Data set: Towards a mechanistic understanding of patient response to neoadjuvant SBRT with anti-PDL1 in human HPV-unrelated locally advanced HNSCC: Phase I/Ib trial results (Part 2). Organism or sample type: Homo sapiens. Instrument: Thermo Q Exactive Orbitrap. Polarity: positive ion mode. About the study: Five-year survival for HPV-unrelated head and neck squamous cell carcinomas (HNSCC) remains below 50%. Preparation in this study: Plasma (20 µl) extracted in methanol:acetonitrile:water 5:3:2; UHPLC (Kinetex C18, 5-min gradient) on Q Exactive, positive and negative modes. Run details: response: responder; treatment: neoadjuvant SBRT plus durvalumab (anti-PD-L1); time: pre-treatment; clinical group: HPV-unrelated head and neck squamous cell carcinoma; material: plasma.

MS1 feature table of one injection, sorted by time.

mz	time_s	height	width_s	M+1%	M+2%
121.966	17	2.1e4	4	-	-
117.965	17	2.8e4	21	-	-
342.015	17	2.7e4	12	-	-
123.117	17	2.4e4	3	-	-
191.956	18	3.4e4	19	-	-
181.122	18	3.0e4	18	-	-
213.185	18	2.6e4	11	-	-
136.062	18	2.7e4	6	-	-
97.065	18	2.1e4	6	-	-
293.910	18	2.5e4	16	-	-
221.994	18	2.4e4	6	-	-
195.138	19	3.2e4	16	-	-
94.065	19	2.7e4	15	-	-
99.092	19	2.7e4	2	-	-
159.006	19	2.6e4	7	-	-
99.014	19	6.1e4	2	-	-
332.916	19	3.4e4	22	-	-
235.169	20	2.9e4	15	-	-
225.075	20	2.8e4	3	-	-
237.020	20	2.6e4	3	-	-
126.955	20	2.5e4	5	-	-
209.153	20	2.5e4	3	-	-
211.169	20	2.4e4	3	-	-
127.087	20	3.0e4	12	-	-
157.122	20	2.8e4	24	-	-
128.971	20	2.6e4	4	-	-
253.074	21	4.3e4	22	-	-
179.093	21	4.1e4	13	-	-
219.019	21	3.7e4	14	-	-
173.081	21	3.6e4	15	-	-
306.917	21	3.0e4	1	-	-
151.937	21	2.5e4	7	-	-
127.112	21	2.0e4	4	-	-
99.014	21	5.4e4	3	-	-
305.919	21	3.1e4	14	-	-
198.978	21	3.0e4	7	-	-
138.055	21	2.9e4	19	-	-
69.994	21	2.9e4	13	-	-
168.123	21	2.3e4	12	-	-
146.081	22	3.6e4	24	-	-
181.993	22	2.5e4	4	-	-
292.913	22	2.5e4	4	-	-
101.011	22	5.3e4	9	-	-
87.004	23	3.0e4	5	-	-
211.044	23	2.1e4	4	-	-
187.981	23	2.4e4	3	-	-
202.012	23	2.3e4	2	-	-
225.075	24	2.2e4	4	-	-
311.895	24	3.0e4	19	-	-
126.091	25	2.7e4	12	-	-
159.006	25	2.2e4	4	-	-
176.128	25	3.7e4	10	-	-
335.908	25	3.3e4	11	-	-
130.123	25	3.2e4	10	-	-
156.102	25	2.7e4	2	-	-
161.129	25	2.7e4	5	-	-
98.955	25	2.5e4	12	-	-
88.004	25	2.4e4	4	-	-
294.883	25	2.3e4	4	-	-
88.023	25	2.5e4	7	-	-
110.060	25	1.9e4	4	-	-
157.097	26	2.7e4	10	-	-
183.029	26	3.1e4	31	-	-
227.200	26	2.8e4	20	-	-
139.112	26	2.7e4	26	-	-
137.096	26	2.3e4	6	-	-
166.943	26	3.0e4	12	-	-
236.956	26	2.9e4	8	-	-
174.112	26	2.8e4	4	-	-
202.996	26	2.5e4	6	-	-
101.079	26	2.4e4	4	-	-
129.091	26	2.3e4	3	-	-
72.937	26	2.0e4	4	-	-
181.993	27	2.2e4	5	-	-
187.931	27	3.3e4	9	-	-
132.066	27	3.1e4	25	-	-
204.967	27	2.8e4	21	-	-
110.009	27	2.5e4	4	-	-
252.943	27	2.5e4	5	-	-
163.970	27	2.5e4	16	-	-
99.092	27	2.2e4	7	-	-
118.527	28	2.8e4	3	-	-
230.982	28	2.3e4	3	-	-
97.065	28	2.1e4	2	-	-
193.999	29	3.1e4	11	-	-
173.117	29	2.9e4	12	-	-
209.153	29	2.6e4	7	-	-
192.967	29	2.5e4	3	-	-
306.916	29	2.4e4	5	-	-
221.994	29	2.3e4	5	-	-
223.096	29	2.8e4	10	-	-
180.950	30	2.3e4	3	-	-
101.012	30	4.8e4	5	-	-
177.956	30	3.0e4	10	-	-
120.965	30	2.5e4	13	-	-
198.978	30	2.5e4	3	-	-
185.153	30	2.4e4	8	-	-
172.152	31	3.2e4	6	-	-
159.006	31	2.5e4	5	-	-
326.936	31	2.2e4	2	-	-
269.902	31	2.2e4	3	-	-
160.986	31	3.2e4	11	-	-
124.097	31	2.7e4	9	-	-
126.055	31	2.5e4	2	-	-
195.962	31	2.3e4	3	-	-
116.524	32	2.9e4	7	-	-
161.003	32	2.2e4	2	-	-
121.966	32	2.6e4	13	-	-
208.190	32	2.4e4	6	-	-
85.078	32	2.7e4	8	-	-
151.075	32	2.6e4	5	-	-
213.185	32	2.2e4	5	-	-
330.915	33	3.3e4	3	-	-
174.112	33	2.4e4	5	-	-
126.955	33	2.3e4	2	-	-
99.092	33	2.2e4	2	-	-
180.950	33	2.1e5	1	-	-
182.947	33	1.9e5	1	-	-
109.022	33	1.1e5	3	-	-
167.963	34	3.5e5	2	-	-
171.959	34	1.5e5	2	-	-
99.014	34	8.3e4	4	-	-
271.916	34	3.5e5	2	-	-
89.507	34	2.9e5	2	-	-
279.910	34	1.6e5	1	-	-
404.872	34	1.4e5	2	-	-
115.957	34	1.3e5	3	-	-
247.912	34	1.5e5	3	-	-
136.062	34	1.1e5	2	-	-
258.943	34	9.4e4	2	-	-
274.950	34	9.2e4	2	-	-
263.933	34	7.6e4	2	-	-
273.916	35	2.7e5	3	-	-
218.984	35	2.5e5	3	-	-
159.017	35	2.3e5	3	-	-
136.008	35	2.1e5	2	-	-
359.895	35	2.1e5	2	-	-
483.904	35	1.8e5	2	-	-
231.971	35	1.3e5	2	-	-
244.946	35	1.3e5	2	-	-
93.024	35	1.2e5	3	-	-
244.085	35	1.2e5	3	-	-
297.955	35	1.2e5	3	-	-
92.043	35	1.1e5	2	-	-
325.019	35	1.1e5	2	-	-
96.526	35	9.2e4	2	-	-
299.962	35	2.6e5	3	-	-
117.990	35	1.6e5	2	-	-
89.545	35	1.4e5	3	-	-
263.946	35	1.4e5	2	-	-
389.894	35	1.3e5	3	-	-
231.934	35	1.1e5	2	-	-
309.974	35	9.8e4	2	-	-
251.898	35	7.5e4	2	-	-
182.033	35	3.5e5	2	-	-
247.948	35	2.7e5	3	-	-
272.961	35	2.3e5	2	-	-
254.986	35	1.9e5	2	-	-
216.018	35	1.8e5	3	-	-
115.028	35	1.5e5	3	-	-
371.957	35	1.5e5	2	-	-
68.982	35	1.5e5	2	-	-
251.929	35	1.4e5	2	-	-
387.934	35	1.4e5	2	-	-
276.947	35	1.3e5	2	-	-
142.071	35	1.3e5	2	-	-
298.966	35	1.2e5	3	-	-
284.925	35	1.1e5	2	-	-
158.981	35	1.1e5	3	-	-
204.888	35	8.7e4	2	-	-
156.984	36	3.8e5	3	-	-
213.018	36	3.6e5	3	-	-
143.004	36	3.6e5	3	-	-
170.066	36	2.7e5	3	-	-
426.928	36	2.5e5	3	-	-
279.924	36	2.4e5	3	-	-
184.003	36	2.3e5	3	-	-
138.511	36	2.3e5	2	-	-
127.003	36	2.2e5	2	-	-
292.925	36	2.1e5	3	-	-
159.024	36	2.0e5	2	-	-
375.873	36	2.0e5	2	-	-
260.924	36	1.9e5	3	-	-
288.938	36	1.7e5	3	-	-
198.010	36	1.5e5	2	-	-
588.813	36	1.4e5	2	-	-
174.991	36	1.4e5	3	-	-
222.899	36	1.3e5	2	-	-
302.003	36	1.3e5	2	-	-
170.041	36	1.2e5	3	-	-
235.952	36	1.1e5	2	-	-
256.984	36	1.0e5	2	-	-
203.059	36	8.8e4	2	-	-
97.534	36	3.9e5	4	-	-
410.950	36	3.8e5	3	-	-
140.002	36	3.8e5	3	-	-
186.044	36	3.8e5	2	-	-
346.908	36	3.5e5	3	-	-
157.170	36	3.5e5	4	-	-
84.038	36	3.4e5	3	-	-
165.067	36	3.4e5	3	-	-
442.878	36	3.3e5	2	-	-
299.971	36	3.0e5	3	-	-
229.937	36	2.8e5	2	-	-
105.003	36	2.8e5	3	-	-
499.881	36	2.6e5	3	-	-
263.925	36	2.4e5	3	-	-
101.053	36	2.4e5	3	-	-
300.963	36	2.2e5	3	-	-
325.951	36	2.1e5	2	-	-
186.018	36	2.0e5	3	-	-
86.993	36	1.9e5	2	-	-
124.544	36	1.9e5	3	-	-
142.035	36	1.8e5	3	-	-
120.032	36	1.7e5	3	-	-
314.943	36	1.6e5	3	-	-
72.028	36	1.5e5	3	-	-
158.012	36	1.5e5	3	-	-
243.959	36	1.5e5	2	-	-
175.003	36	1.4e5	3	-	-
71.529	36	1.4e5	3	-	-
88.953	36	1.3e5	2	-	-
92.541	36	1.3e5	3	-	-
341.931	36	1.3e5	4	-	-
197.041	36	1.2e5	2	-	-
361.892	36	9.3e4	2	-	-
231.065	36	3.8e5	2	-	-
111.549	36	3.6e5	3	-	-
362.885	36	3.5e5	3	-	-
115.087	36	3.0e5	3	-	-
437.911	36	3.0e5	1	-	-
93.015	36	2.8e5	3	-	-
333.447	36	2.5e5	1	-	-
146.499	36	2.5e5	2	-	-
103.532	36	2.3e5	2	-	-
143.011	36	2.2e5	4	-	-
173.078	36	2.1e5	3	-	-
126.983	36	2.1e5	3	-	-
91.528	36	2.0e5	2	-	-
320.923	36	2.0e5	2	-	-
515.859	36	1.8e5	3	-	-
158.049	36	1.7e5	2	-	-
190.965	36	1.7e5	3	-	-
341.436	36	1.3e5	2	-	-
117.022	36	1.2e5	3	-	-
269.959	36	1.2e5	3	-	-
79.516	36	1.1e5	3	-	-
377.913	36	9.9e4	3	-	-
453.889	37	3.6e5	1	-	-
284.938	37	3.4e5	2	-	-
72.009	37	3.1e5	3	-	-
177.996	37	2.6e5	2	-	-
542.819	37	2.3e5	1	-	-
155.505	37	2.2e5	3	-	-
104.532	37	2.0e5	3	-	-
80.988	37	1.8e5	3	-	-
253.047	37	1.8e5	2	-	-
72.081	37	1.6e5	3	-	-
71.011	37	1.2e5	3	-	-
312.934	37	1.2e5	3	-	-
157.083	37	1.0e5	3	-	-
684.811	37	3.5e5	1	-	-
538.876	37	3.3e5	2	-	-
113.035	37	3.1e5	3	-	-
300.915	37	3.0e5	2	-	-
101.528	37	2.9e5	4	-	-
106.029	37	2.7e5	3	-	-
606.863	37	2.5e5	2	-	-
224.927	37	2.2e5	2	-	-
321.034	37	1.6e5	2	-	-
206.954	37	1.4e5	2	-	-
81.016	37	1.4e5	1	-	-
100.529	37	8.9e4	2	-	-
476.906	37	3.0e5	2	-	-
706.802	37	2.9e5	1	-	-
292.914	37	2.5e5	2	-	-
774.789	37	2.4e5	1	-	-
168.921	37	2.0e5	2	-	-
894.788	37	1.6e5	1	-	-
111.537	37	1.5e5	4	-	-
389.021	37	1.2e5	2	-	-
252.882	37	1.1e5	1	-	-
832.820	38	3.9e5	1	-	-
524.831	38	3.6e5	2	-	-
660.806	38	3.6e5	1	-	-
728.793	38	3.4e5	1	-	-
388.857	38	3.3e5	2	-	-
270.977	38	3.0e5	2	-	-
796.781	38	2.7e5	1	-	-
544.894	38	2.3e5	2	-	-
932.756	38	1.7e5	1	-	-
442.867	38	1.5e5	1	-	-
110.071	38	8.0e4	2	-	-
313.035	38	3.0e5	1	-	-
155.079	38	2.6e5	3	-	-
317.115	38	2.6e5	3	-	-
193.035	38	2.5e5	2	-	-
343.025	38	2.0e5	1	-	-
129.052	38	9.5e4	3	-	-
381.023	38	9.1e4	1	-	-
760.818	38	3.9e5	1	30	-
652.849	38	2.5e5	2	-	-
480.832	38	2.5e5	2	-	-
828.806	38	2.4e5	1	-	-
720.837	38	2.4e5	1	-	-
872.788	38	1.7e5	2	-	-
286.951	38	1.7e5	2	-	-
336.015	38	1.6e5	1	-	-
608.867	38	1.4e5	2	-	-
150.977	38	1.4e5	2	-	-
844.780	38	3.6e5	1	-	-
79.990	38	3.1e5	2	-	-
766.760	38	3.0e5	1	-	-
216.014	38	2.5e5	2	-	-
201.089	38	2.5e5	3	-	-
188.176	38	1.9e5	2	-	-
183.110	38	1.8e5	2	-	-
263.013	38	1.8e5	2	-	-
105.042	38	1.7e5	2	-	-
199.991	38	9.8e4	1	-	-
698.774	39	3.5e5	1	-	-
197.101	39	2.9e5	2	-	-
84.911	39	2.7e5	2	-	-
189.134	39	1.8e5	2	-	-
86.909	39	9.4e4	1	-	-
82.026	39	9.0e4	2	-	-
150.014	39	3.2e5	2	-	-
284.995	39	9.7e4	2	-	-
222.988	39	3.8e5	2	-	-
177.025	39	3.7e5	2	-	-
155.043	39	3.2e5	2	-	-
170.092	39	2.9e5	3	-	-
196.878	39	2.7e5	2	-	-
169.986	39	2.6e5	2	-	-
100.917	39	2.0e5	1	-	-
192.999	39	1.9e5	2	-	-
173.128	39	1.7e5	3	-	-
298.052	39	1.2e5	3	-	-
126.022	40	3.3e5	2	-	-
101.071	40	3.2e5	3	-	-
170.043	40	1.9e5	1	-	-
452.856	40	1.7e5	2	-	-
178.008	40	1.3e5	1	-	-
279.055	40	2.0e5	3	-	-
279.159	40	3.7e5	2	-	-
79.042	40	3.6e5	2	-	-
117.067	41	3.7e5	1	-	-
683.081	41	3.3e5	1	-	-
179.048	41	1.9e5	3	-	-
186.113	41	3.9e5	1	-	-
122.096	41	3.7e5	1	-	-
231.097	41	3.6e5	1	-	-
646.102	41	3.5e5	2	-	-
119.083	41	3.3e5	3	-	-
921.240	41	3.2e5	2	-	-
434.217	41	3.2e5	1	-	-
124.036	41	3.2e5	2	-	-
339.066	41	2.7e5	5	-	-
937.215	41	2.7e5	2	-	-
245.149	41	2.5e5	2	-	-
88.038	41	2.4e5	3	-	-
141.066	41	2.2e5	2	-	-
529.088	41	2.1e5	2	-	-
123.055	41	2.1e5	2	-	-
142.086	41	1.8e5	3	-	-
230.095	41	1.4e5	3	-	-
101.047	41	1.4e5	2	-	-
176.128	41	1.2e5	2	-	-
113.060	41	9.4e4	5	-	-
98.060	41	7.9e4	4	-	-
134.045	41	4.0e5	4	-	-
219.097	41	3.8e5	2	-	-
236.997	41	3.7e5	2	-	-
69.070	41	3.6e5	1	-	-
203.103	41	3.6e5	3	-	-
210.061	41	3.4e5	2	-	-
152.071	41	3.4e5	2	-	-
486.186	41	3.3e5	2	-	-
139.050	41	3.1e5	1	-	-
263.087	41	3.0e5	7	-	-
230.990	41	2.9e5	2	-	-
282.120	41	2.8e5	1	-	-
134.027	41	2.6e5	1	-	-
199.180	41	2.0e5	2	-	-
187.058	41	2.0e5	2	-	-
159.113	41	2.0e5	2	-	-
149.060	41	1.7e5	2	-	-
157.097	41	1.6e5	1	-	-
178.086	41	1.6e5	2	-	-
186.539	42	3.5e5	3	-	-
103.054	42	2.2e5	2	-	-
201.087	42	1.9e5	3	-	-
141.091	42	1.0e5	8	-	-
129.102	42	9.4e4	4	-	-
114.055	42	3.9e5	2	-	-
175.031	42	3.3e5	2	-	-
135.003	42	3.2e5	1	-	-
146.060	42	2.9e5	3	-	-
233.078	42	2.4e5	2	-	-
564.286	42	2.0e5	2	-	-
